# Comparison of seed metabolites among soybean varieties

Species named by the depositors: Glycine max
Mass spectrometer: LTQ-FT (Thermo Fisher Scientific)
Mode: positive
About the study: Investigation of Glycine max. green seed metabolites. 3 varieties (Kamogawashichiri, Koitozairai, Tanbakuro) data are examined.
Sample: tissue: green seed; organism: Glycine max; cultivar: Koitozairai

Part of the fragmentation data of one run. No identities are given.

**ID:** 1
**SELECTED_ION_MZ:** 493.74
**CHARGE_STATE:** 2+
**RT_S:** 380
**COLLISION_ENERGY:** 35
151.61	999
152.22	25
302.41	47
322.43	769

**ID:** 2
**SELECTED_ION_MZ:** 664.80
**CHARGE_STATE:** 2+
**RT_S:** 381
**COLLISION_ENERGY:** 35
231.13	34
322.52	622
493.54	999
533.79	29

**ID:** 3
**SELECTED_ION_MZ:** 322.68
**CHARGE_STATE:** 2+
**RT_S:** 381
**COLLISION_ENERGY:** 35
151.66	999
268.32	73

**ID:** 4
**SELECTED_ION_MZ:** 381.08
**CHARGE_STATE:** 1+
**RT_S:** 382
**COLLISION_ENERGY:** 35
201.13	59
219.16	54
312.00	999
313.05	111
314.06	65

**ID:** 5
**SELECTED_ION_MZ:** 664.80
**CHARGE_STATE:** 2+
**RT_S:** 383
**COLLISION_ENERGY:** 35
286.11	22
322.40	332
362.25	27
403.85	46
493.62	999
533.07	33
551.44	37
643.19	21

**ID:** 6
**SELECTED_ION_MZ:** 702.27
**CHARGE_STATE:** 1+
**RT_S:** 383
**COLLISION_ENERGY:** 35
197.43	86
223.33	63
243.34	487
244.35	173
266.30	100
302.33	424
303.19	403
324.78	495
342.98	850
360.06	486
360.67	999
504.71	567
522.48	63
685.40	51

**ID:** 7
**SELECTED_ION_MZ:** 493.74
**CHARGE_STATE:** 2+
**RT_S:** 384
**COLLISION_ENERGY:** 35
151.60	999
152.27	51
302.34	22
322.45	669
323.17	33

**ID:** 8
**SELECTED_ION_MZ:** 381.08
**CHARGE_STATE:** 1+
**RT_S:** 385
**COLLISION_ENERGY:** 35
201.10	59
219.08	91
310.89	98
312.04	999
313.08	135
314.07	125

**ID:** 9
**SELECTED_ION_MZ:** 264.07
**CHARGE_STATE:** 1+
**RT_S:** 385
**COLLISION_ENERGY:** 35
200.17	28
228.14	258
246.06	999

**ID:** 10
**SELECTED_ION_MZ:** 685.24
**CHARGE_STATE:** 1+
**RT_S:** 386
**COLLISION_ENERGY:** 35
247.21	68
258.73	21
289.09	193
306.38	26
324.99	999
325.96	58
341.21	101
342.83	717
343.59	80
360.10	75
363.14	43
429.02	30
486.74	498
503.65	96
504.71	481
524.96	66
648.66	311
649.28	33
649.97	37
667.03	54

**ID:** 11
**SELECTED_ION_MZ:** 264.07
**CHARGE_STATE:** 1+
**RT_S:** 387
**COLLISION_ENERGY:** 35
228.13	243
246.07	999

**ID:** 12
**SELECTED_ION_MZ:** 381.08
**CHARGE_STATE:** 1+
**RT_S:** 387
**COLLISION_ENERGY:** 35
201.16	112
219.19	86
311.16	78
312.03	999
312.99	204
314.08	101

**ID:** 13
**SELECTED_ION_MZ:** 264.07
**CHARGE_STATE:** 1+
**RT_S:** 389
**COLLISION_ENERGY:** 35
228.11	254
246.05	999

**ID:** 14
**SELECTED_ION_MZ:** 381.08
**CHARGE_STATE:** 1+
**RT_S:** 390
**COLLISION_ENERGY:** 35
201.06	105
219.11	157
311.96	999
312.97	103
314.13	108

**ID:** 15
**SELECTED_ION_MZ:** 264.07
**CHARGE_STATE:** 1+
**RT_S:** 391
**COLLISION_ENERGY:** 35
228.06	247
246.02	999

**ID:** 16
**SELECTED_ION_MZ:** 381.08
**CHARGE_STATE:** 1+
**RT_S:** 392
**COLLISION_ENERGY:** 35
201.07	95
219.04	80
311.98	999
313.05	111
314.09	91

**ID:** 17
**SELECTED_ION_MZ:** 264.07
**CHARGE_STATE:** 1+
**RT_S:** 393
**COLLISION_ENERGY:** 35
228.15	247
246.08	999

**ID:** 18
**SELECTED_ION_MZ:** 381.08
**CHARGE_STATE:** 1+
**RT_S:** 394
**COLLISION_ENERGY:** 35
201.02	66
219.14	66
311.26	88
312.00	999
313.01	111
314.07	127

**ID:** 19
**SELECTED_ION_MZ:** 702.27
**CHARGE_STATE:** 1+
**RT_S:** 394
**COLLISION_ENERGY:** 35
253.06	113
288.66	82
343.02	897
360.19	999
360.94	136
504.94	132
522.32	700
540.14	485

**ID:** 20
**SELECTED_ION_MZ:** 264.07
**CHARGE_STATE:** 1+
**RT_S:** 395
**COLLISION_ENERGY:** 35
228.11	257
246.12	999

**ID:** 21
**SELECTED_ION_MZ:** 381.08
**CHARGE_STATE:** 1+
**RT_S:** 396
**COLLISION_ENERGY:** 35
201.17	37
219.12	35
311.94	999
312.97	132
314.12	117

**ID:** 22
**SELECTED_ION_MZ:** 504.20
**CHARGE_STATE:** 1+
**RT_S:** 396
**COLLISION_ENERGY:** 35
144.17	69
161.22	148
162.07	999
271.01	22
289.03	33
324.56	30
325.16	112
486.85	21

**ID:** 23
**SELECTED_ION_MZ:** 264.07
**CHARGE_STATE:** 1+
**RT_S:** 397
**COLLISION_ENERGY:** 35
228.07	249
246.08	999

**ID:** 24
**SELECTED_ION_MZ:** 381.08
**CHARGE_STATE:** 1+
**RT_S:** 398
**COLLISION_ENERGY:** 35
201.12	38
219.05	42
311.98	999
313.00	139
313.97	91

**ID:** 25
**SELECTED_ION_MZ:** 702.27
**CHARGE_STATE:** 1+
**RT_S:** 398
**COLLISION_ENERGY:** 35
246.47	86
252.82	161
258.72	50
288.92	45
324.87	378
341.20	50
342.88	429
359.89	999
368.55	152
486.05	400
504.53	395
505.16	45
522.15	380
522.97	190
627.37	103

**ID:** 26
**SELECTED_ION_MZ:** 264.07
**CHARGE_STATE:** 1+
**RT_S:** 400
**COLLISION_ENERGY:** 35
228.05	269
246.04	999

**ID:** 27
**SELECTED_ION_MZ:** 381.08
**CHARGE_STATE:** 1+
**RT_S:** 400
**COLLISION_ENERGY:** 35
201.08	55
219.02	56
311.92	999
313.03	138
314.09	112

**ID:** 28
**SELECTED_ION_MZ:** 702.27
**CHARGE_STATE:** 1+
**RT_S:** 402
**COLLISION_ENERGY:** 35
307.98	130
324.85	507
342.67	999
343.33	34
354.77	154
358.18	86
359.13	338
359.81	77
360.77	240
375.15	162
446.97	124
451.00	100
504.51	79
516.44	137
520.54	24
522.64	492
684.36	185

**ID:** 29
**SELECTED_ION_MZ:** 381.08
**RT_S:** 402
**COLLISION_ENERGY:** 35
200.97	53
219.16	85
311.26	83
311.97	999
312.95	170
314.10	91

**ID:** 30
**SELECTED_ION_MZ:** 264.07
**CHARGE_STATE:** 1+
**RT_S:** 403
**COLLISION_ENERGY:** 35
228.10	291
245.04	31
246.06	999

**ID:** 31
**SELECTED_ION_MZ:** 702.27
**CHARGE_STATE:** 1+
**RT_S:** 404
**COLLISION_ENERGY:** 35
243.22	474
247.25	51
276.12	63
276.98	56
281.57	86
289.31	138
307.32	292
325.12	687
342.86	999
358.15	173
359.34	384
360.10	812
360.95	585
374.46	209
375.08	36
443.49	65
504.37	298
505.07	247
522.55	421
624.12	83
656.36	80
686.46	173

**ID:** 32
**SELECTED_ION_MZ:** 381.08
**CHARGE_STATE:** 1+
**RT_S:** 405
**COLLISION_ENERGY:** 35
201.09	59
219.20	50
311.93	999
313.00	134
314.09	93

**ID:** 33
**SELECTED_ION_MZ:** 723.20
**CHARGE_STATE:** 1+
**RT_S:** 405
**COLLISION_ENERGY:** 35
301.32	27
381.06	999
553.40	45

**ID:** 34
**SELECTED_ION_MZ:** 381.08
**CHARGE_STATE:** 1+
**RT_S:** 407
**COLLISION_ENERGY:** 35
201.03	50
219.03	36
311.02	42
312.07	999
313.04	106
313.99	110

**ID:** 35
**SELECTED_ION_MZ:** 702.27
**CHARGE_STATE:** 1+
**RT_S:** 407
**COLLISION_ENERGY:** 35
243.44	62
245.28	101
258.66	142
302.39	39
324.74	194
339.50	230
343.15	223
356.55	42
358.27	789
359.24	554
360.23	771
360.96	185
504.27	171
522.43	999
539.10	61
570.34	221
585.06	250

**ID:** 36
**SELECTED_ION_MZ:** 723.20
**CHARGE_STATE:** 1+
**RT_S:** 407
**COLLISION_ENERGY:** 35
381.17	999
409.36	27
520.38	23
557.95	34
559.21	144
647.37	112

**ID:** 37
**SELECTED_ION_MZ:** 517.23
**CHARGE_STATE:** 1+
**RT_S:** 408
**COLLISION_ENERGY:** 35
175.11	999

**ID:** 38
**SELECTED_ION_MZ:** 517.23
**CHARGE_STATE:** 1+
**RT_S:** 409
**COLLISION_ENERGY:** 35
175.14	999

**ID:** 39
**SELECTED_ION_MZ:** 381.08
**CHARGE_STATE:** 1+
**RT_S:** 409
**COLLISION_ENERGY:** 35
175.24	30
201.00	36
219.12	28
311.97	999
313.04	122
313.98	114

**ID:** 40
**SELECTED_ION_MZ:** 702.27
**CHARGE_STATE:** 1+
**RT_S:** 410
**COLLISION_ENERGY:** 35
243.37	158
244.96	109
246.11	100
302.36	86
307.22	305
310.92	451
324.34	251
342.91	239
358.37	442
359.28	999
360.12	751
361.15	106
443.68	309
504.05	67
516.61	200
522.41	160
538.56	172
559.07	74
566.94	53
605.14	99
626.25	49
654.83	162
670.79	125

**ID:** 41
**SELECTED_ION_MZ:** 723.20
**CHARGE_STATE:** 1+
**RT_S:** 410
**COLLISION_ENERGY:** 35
358.32	572
359.30	421
360.05	70
363.26	151
381.06	744
384.13	20
385.04	20
441.01	61
477.27	172
521.44	46
558.58	328
559.33	999
560.23	340
583.43	133
601.40	65
602.54	132
663.23	140
703.50	82
704.35	85

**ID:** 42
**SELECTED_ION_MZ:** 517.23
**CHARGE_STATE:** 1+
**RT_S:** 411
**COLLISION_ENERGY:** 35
174.10	745
175.10	999
353.08	22

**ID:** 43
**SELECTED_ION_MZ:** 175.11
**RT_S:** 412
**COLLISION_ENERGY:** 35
70.14	34
112.07	999
113.19	62
115.17	30
116.07	29
128.13	171
129.07	596
130.13	52
139.89	36
157.13	202
158.20	40

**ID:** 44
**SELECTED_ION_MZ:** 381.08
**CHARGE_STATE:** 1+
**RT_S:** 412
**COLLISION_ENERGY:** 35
175.24	24
309.95	22
311.93	999
312.99	115
314.00	84

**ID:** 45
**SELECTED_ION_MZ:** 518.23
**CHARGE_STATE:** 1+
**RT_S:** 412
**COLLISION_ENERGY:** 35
174.15	857
175.15	999
176.24	69
219.20	39
294.95	29
300.38	34
316.51	31
321.27	27
344.30	38
346.30	35
347.25	25
353.98	35
354.73	30
356.11	22
368.90	25
383.08	29
385.23	45
390.43	37
394.05	56
402.37	29
405.35	60
412.13	26
421.91	45
451.30	25
499.41	43
500.37	55

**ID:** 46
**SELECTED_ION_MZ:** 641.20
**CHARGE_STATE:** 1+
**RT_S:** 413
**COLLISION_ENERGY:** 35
383.16	999
384.27	144
423.17	24
494.18	47
512.19	721
513.28	97
552.16	28
623.22	165
624.28	46

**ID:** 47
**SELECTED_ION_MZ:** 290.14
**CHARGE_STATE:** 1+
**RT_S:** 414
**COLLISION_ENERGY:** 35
90.06	25
143.15	69
161.09	999
162.22	67
175.20	44
201.12	62
272.17	81

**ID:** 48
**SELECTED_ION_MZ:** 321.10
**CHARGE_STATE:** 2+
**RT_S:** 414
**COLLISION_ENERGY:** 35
130.05	648
131.16	32
176.18	42
191.09	96
193.20	204
231.05	27
238.79	45
247.72	67
256.76	999
257.62	71
276.69	41
280.63	45
289.75	165
290.72	51
303.32	81
312.51	452
313.43	118
383.16	839
384.22	135
385.27	77
405.22	23
423.32	92
512.20	495
513.16	107
514.30	62
552.18	127
553.24	26

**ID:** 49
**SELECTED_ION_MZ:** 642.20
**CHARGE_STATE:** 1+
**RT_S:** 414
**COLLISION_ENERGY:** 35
383.17	999
384.17	188
385.14	92
423.27	22
494.24	43
512.23	856
513.24	151
514.15	53
623.27	155
624.34	49

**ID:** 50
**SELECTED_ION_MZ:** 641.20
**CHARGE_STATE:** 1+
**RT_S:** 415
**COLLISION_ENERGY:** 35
383.20	999
384.20	151
423.21	22
494.15	51
512.20	677
513.27	130
623.26	160
624.39	38

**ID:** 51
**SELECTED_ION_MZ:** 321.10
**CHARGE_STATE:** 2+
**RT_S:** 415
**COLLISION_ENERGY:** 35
130.12	687
131.14	39
158.11	81
175.29	42
176.18	149
191.15	59
193.14	885
233.08	49
238.70	52
247.59	45
248.29	38
256.78	999
257.72	92
276.65	26
280.74	58
289.81	188
302.16	30
304.23	72
312.51	446
313.30	106
383.13	719
384.18	145
385.29	65
423.14	78
512.16	477
513.17	78
514.19	31
552.27	76
